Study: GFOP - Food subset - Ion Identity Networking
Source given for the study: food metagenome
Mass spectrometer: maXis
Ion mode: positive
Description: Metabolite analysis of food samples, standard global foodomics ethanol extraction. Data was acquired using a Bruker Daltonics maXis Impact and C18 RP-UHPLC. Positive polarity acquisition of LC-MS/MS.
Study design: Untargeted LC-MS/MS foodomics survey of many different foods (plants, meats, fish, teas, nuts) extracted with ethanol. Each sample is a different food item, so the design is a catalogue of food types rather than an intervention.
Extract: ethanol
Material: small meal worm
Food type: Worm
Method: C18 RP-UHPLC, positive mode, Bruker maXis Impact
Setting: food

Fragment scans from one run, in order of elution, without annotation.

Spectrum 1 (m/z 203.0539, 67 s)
strong (>30%): 132.043 178.049
medium (5-30%): 115.051 118.064 130.064 143.072 146.056 160.039 188.071

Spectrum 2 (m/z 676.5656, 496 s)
strong (>30%): 184.072 676.566
medium (5-30%): 104.105 185.075 397.248
weak (<5%): 125.000

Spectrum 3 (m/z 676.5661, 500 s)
strong (>30%): 184.073 676.564
medium (5-30%): 104.107

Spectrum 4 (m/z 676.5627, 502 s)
strong (>30%): 184.073 676.565
medium (5-30%): 104.110
weak (<5%): 86.097 185.077 357.251

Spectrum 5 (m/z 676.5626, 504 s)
strong (>30%): 184.073 676.563
medium (5-30%): 104.108 185.074
weak (<5%): 86.097

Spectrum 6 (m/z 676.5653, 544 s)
strong (>30%): 184.073 676.568
medium (5-30%): 104.107 185.074
weak (<5%): 279.231

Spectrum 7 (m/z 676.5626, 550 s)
strong (>30%): 184.073 676.563
medium (5-30%): 104.106 673.479
weak (<5%): 185.075

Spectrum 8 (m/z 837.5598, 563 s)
strong (>30%): 184.073 206.189 234.221 250.047 286.069 516.477 517.484
medium (5-30%): 127.038 142.024 152.070 184.036 217.194 225.014 235.226 268.056 287.076 304.078 492.235 520.264 534.490 819.549 820.558

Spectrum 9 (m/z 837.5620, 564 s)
strong (>30%): 184.037 184.073 206.189 234.221 250.045 286.068 516.476 517.484 819.547
medium (5-30%): 127.038 142.025 152.070 189.165 207.198 268.058 287.075 304.079 492.231 518.489 520.270 534.483 820.550

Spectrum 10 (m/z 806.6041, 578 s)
strong (>30%): 184.072
medium (5-30%): 185.075 745.513 746.518 804.585 806.602
weak (<5%): 146.981 184.033 387.292 621.519 803.572

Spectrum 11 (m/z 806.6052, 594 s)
strong (>30%): 184.073
medium (5-30%): 146.981 185.075 745.515 746.515 804.589 806.603
weak (<5%): 359.258 599.534 621.523 622.522

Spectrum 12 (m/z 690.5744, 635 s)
strong (>30%): 184.073 547.473 690.581
medium (5-30%): 325.273 548.475 687.417 688.417
weak (<5%): 95.087 104.105 123.113 185.072 306.280 549.478

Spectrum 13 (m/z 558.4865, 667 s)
strong (>30%): 558.486

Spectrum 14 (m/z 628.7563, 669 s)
strong (>30%): 628.759
medium (5-30%): 344.253
weak (<5%): 409.278 563.371 621.426

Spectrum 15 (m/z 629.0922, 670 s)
strong (>30%): 629.093
weak (<5%): 389.251 585.533 627.489

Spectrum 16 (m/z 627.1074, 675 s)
strong (>30%): 371.237 389.248 563.375 621.412 623.391 624.026 624.370 625.401

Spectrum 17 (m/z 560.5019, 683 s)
strong (>30%): 560.502
weak (<5%): 206.189

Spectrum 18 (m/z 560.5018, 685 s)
strong (>30%): 560.501
medium (5-30%): 559.513

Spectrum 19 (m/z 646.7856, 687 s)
strong (>30%): 264.266 273.181 351.223 389.250 438.288 467.308 467.813 496.830 505.340 554.370 563.382 621.420

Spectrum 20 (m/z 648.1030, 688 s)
strong (>30%): 648.105
medium (5-30%): 264.265
weak (<5%): 157.102 313.201 371.240 380.241 394.247 409.271 409.773 438.283 438.788 447.300 467.307 467.815 510.333 525.350 554.369 568.353 621.410

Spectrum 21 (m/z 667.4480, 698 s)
strong (>30%): 667.447
medium (5-30%): 117.090 311.290 351.229 438.279 481.308 533.335 604.537 651.435

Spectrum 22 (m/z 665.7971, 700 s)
strong (>30%): 351.228 389.251 409.263 447.295 452.286 475.290 568.382 591.362 621.418 651.435

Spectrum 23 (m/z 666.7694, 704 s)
strong (>30%): 666.768
medium (5-30%): 175.132 233.173 371.247 409.264 447.287 467.311 467.814 481.806 505.335 563.374 591.373 621.410 651.440 651.768 663.447

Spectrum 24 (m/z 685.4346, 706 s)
strong (>30%): 685.437
weak (<5%): 667.456

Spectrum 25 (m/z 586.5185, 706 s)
strong (>30%): 586.519

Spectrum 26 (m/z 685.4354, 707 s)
strong (>30%): 685.435
weak (<5%): 665.463

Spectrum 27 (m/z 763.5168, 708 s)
strong (>30%): 101.070 760.522
medium (5-30%): 102.074 120.965 164.008 707.500 708.500 721.512 761.520
weak (<5%): 59.063 145.998 146.982 167.979 184.072 561.526 599.502 621.485 622.492 719.474 722.512 763.507

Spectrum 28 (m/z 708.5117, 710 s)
strong (>30%): 184.073 495.265 551.330 552.328 607.391 608.394 663.454 664.459
medium (5-30%): 185.076 439.202 496.269 553.333 609.389 665.459 705.455 706.571
weak (<5%): 440.208 653.493 686.455 706.128 706.490 708.519

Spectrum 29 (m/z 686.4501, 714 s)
strong (>30%): 686.446
medium (5-30%): 671.118
weak (<5%): 229.141 394.240 452.287 452.800 481.315 481.815 496.820 510.330 539.352 670.780 683.440

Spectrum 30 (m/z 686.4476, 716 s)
strong (>30%): 686.450
medium (5-30%): 533.320
weak (<5%): 184.076 394.247 417.250 452.275 452.784 475.285 510.328 542.499 591.372 621.440 649.407 670.790 671.111 671.445 671.787 684.429

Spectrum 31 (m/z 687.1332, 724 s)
strong (>30%): 685.436 687.135
medium (5-30%): 616.498
weak (<5%): 380.247 525.346 563.379 617.505 622.453 679.462

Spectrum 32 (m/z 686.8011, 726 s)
strong (>30%): 615.494 616.497 686.799
medium (5-30%): 617.501 621.432
weak (<5%): 90.976 496.330

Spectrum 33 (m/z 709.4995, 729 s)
strong (>30%): 184.071 641.510 642.516
medium (5-30%): 643.511 705.800 706.135 706.473 706.804
weak (<5%): 90.978 641.412 686.795 687.486 705.459 706.579 707.155 707.578

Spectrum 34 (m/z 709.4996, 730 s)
strong (>30%): 184.073 641.511 642.515 705.802 706.134 706.467
medium (5-30%): 185.075 643.517 690.797 706.812 707.144
weak (<5%): 86.096 339.297 690.469 705.459 705.968 707.459

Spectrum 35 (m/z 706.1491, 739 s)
strong (>30%): 184.072 706.145
medium (5-30%): 185.075 438.288 467.304 703.618
weak (<5%): 115.074 186.124

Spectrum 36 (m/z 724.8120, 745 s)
strong (>30%): 724.813
medium (5-30%): 226.952 394.237 417.243 452.287 475.288 533.325 669.480 670.493 685.438 686.433 706.152 706.474 707.460 709.473 709.815
weak (<5%): 597.894

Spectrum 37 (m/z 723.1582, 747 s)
strong (>30%): 184.074 394.246 452.782 481.310 533.336 669.485 685.433 686.443 709.811

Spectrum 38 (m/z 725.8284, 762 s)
strong (>30%): 725.827
medium (5-30%): 467.808 523.513 669.412 669.490 670.428 670.478 685.438 686.454

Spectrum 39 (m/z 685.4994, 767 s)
strong (>30%): 617.512
medium (5-30%): 618.511 619.515 683.430
weak (<5%): 90.978

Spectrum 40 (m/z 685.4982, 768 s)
strong (>30%): 617.511 618.517
medium (5-30%): 619.514
weak (<5%): 339.287

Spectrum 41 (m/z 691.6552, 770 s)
strong (>30%): 691.656
weak (<5%): 691.470 691.523

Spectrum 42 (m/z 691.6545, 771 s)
strong (>30%): 691.655
weak (<5%): 691.461

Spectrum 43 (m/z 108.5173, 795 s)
strong (>30%): 57.937 88.004 97.010 99.948 101.946 106.014
medium (5-30%): 97.952 102.956
